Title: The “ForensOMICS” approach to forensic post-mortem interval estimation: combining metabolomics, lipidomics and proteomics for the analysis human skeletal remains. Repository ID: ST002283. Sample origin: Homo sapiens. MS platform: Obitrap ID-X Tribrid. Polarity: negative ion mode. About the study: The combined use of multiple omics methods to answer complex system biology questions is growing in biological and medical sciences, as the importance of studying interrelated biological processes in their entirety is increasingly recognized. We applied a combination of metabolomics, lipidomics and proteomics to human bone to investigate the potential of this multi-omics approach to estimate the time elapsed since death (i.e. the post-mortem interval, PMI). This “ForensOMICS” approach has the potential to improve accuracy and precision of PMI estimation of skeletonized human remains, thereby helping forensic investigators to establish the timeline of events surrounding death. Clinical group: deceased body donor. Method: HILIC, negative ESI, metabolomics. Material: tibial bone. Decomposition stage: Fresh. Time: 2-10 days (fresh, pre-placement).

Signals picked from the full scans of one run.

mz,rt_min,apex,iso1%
764.5369,2.85,6.5e4,-
751.4966,2.85,6.4e4,-
375.2560,2.85,6.3e4,-
544.3845,2.85,6.2e4,-
738.5211,2.85,6.0e4,-
767.4912,2.85,5.9e4,-
894.6393,2.85,5.9e4,-
469.1270,2.85,5.7e4,-
652.4633,2.85,5.6e4,-
688.3899,2.85,5.4e4,-
504.3420,2.85,5.4e4,-
386.2894,2.85,5.0e4,-
671.4305,2.85,5.0e4,-
656.4771,2.85,4.7e4,-
827.5850,2.86,2.6e5,57
470.3577,2.86,2.5e5,24
403.2867,2.86,2.1e5,25
477.3231,2.86,2.0e5,30
405.3023,2.86,1.4e5,-
861.6059,2.86,1.2e5,66
684.2695,2.86,1.2e5,-
808.5631,2.86,1.1e5,-
467.2999,2.86,1.0e5,-
567.4113,2.86,1.0e5,-
849.5681,2.86,1.0e5,-
728.6103,2.86,9.8e4,-
509.3826,2.86,9.4e4,-
869.5953,2.86,8.1e4,-
859.5885,2.86,8.1e4,69
753.5483,2.86,7.2e4,-
537.3778,2.86,6.7e4,-
1023.7308,2.86,6.5e4,-
877.5613,2.86,6.3e4,-
422.1111,2.86,6.1e4,-
752.5354,2.86,4.9e4,-
993.6835,2.86,4.7e4,-
657.4555,2.87,2.6e5,43
569.3359,2.87,1.8e5,-
471.3786,2.87,1.4e5,-
694.4956,2.87,1.2e5,-
